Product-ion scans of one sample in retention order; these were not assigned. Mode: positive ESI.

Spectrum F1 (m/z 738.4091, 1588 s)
213.089	4
530.387	5
532.322	4
548.319	100
549.286	4
681.406	3
694.458	5
695.465	6
720.384	4
722.539	2

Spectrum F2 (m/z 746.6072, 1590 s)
183.981	100
547.386	3
605.603	4
661.274	4
703.170	4
728.678	9
729.608	4

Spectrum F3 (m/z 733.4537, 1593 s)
184.080	100
463.162	12
648.320	18
673.273	10
675.279	14
689.063	8
698.543	16
714.750	9
715.638	33
716.608	42

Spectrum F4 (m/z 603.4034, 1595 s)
265.286	16
321.362	16
397.137	13
499.201	13
515.248	41
541.412	15
543.369	34
567.091	18
575.259	13
585.497	100

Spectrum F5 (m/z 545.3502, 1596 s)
460.238	12
485.229	10
486.392	6
487.297	7
500.479	11
509.128	9
510.433	5
527.288	51
528.201	15
545.350	100

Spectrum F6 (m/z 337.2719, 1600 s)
151.166	11
194.225	9
210.091	13
219.267	11
249.075	20
259.168	14
309.276	40
319.301	100
320.194	32
325.892	15

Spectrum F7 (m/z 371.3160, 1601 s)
129.014	21
147.055	19
195.021	9
241.082	31
259.129	100
283.034	7
311.121	6
329.054	41
353.245	67
355.133	41

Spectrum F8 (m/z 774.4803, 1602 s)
183.963	100
419.221	4
689.605	5
711.462	5
715.627	7
730.670	7
731.589	9
756.397	16
757.473	13
765.716	10

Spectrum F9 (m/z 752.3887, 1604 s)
191.143	3
213.125	12
506.189	4
532.203	6
562.251	33
563.255	3
696.326	4
720.396	9
722.341	100
752.387	66

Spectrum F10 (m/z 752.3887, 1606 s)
546.348	10
562.337	100
653.534	13
695.343	9
696.343	33
720.407	24
722.438	80
735.457	15
736.647	10
737.393	41

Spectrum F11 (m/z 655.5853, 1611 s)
283.333	15
299.272	13
341.129	17
373.289	15
571.090	16
596.192	23
600.344	50
638.407	53
639.457	100
642.762	19

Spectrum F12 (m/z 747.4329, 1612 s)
183.969	100
185.069	12
478.961	8
563.572	16
663.112	9
688.565	9
729.648	11
730.623	16
731.518	12
747.443	78

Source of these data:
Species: Homo sapiens
Acquired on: LTQ Orbitrap Velos
Preparation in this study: MPLEx chloroform/methanol extraction of cell monolayers; lipid (organic) phase analysed by LC-MS/MS on an LTQ Orbitrap Velos, positive mode, C18 (HSST3) column.
Material: cultured lung cells, lipid extract
Extract: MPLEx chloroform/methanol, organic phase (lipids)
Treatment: pandemic H1N1 influenza virus (Cal04)
Strain: Calu-3
Method: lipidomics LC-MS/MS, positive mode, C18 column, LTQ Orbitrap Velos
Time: 12 h
Project: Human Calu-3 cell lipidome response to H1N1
